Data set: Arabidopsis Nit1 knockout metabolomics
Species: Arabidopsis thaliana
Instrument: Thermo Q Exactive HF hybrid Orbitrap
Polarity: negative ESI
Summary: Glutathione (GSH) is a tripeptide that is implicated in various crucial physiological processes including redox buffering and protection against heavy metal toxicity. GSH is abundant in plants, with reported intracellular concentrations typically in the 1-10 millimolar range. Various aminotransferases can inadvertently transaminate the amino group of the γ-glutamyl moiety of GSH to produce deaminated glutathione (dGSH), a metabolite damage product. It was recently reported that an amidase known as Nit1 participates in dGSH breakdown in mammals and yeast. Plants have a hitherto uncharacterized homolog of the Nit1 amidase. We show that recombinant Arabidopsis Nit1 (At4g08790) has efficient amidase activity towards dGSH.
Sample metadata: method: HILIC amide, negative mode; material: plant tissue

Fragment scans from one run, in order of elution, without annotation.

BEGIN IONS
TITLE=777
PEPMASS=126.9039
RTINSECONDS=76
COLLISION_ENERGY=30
126.8749 1
126.9039 100
126.9267 1
127.0391 1
END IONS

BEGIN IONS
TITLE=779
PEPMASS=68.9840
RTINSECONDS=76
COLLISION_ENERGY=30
68.9945 100
END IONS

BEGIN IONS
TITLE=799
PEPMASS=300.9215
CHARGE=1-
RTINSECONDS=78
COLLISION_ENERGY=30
50.9178 1
79.9561 2
94.0462 1
112.9845 7
126.9040 100
176.8441 1
218.9114 3
END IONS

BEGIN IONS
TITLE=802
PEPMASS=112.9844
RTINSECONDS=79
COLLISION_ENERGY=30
68.9944 100
112.9842 5
END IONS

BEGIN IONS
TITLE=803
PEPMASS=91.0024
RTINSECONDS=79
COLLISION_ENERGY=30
61.4627 100
69.3094 74
END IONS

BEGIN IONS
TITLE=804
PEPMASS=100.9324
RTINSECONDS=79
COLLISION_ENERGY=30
57.0333 2
59.0126 6
62.9885 2
73.0281 11
100.9324 100
END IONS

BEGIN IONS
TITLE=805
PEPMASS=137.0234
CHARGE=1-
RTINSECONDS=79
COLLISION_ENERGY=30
93.0334 100
137.0234 29
END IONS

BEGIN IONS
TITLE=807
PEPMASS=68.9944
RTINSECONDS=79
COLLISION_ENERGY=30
68.9944 100
END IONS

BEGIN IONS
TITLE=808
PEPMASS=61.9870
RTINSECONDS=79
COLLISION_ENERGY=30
61.9870 100
END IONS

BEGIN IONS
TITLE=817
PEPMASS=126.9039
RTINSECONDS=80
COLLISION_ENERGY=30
63.9611 1
79.9561 13
80.9640 13
126.9040 100
END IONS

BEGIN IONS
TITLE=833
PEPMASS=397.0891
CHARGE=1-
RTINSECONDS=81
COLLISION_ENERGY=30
61.9870 100
END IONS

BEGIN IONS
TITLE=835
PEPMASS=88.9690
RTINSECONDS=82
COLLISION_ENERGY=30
60.9740 43
88.9691 100
END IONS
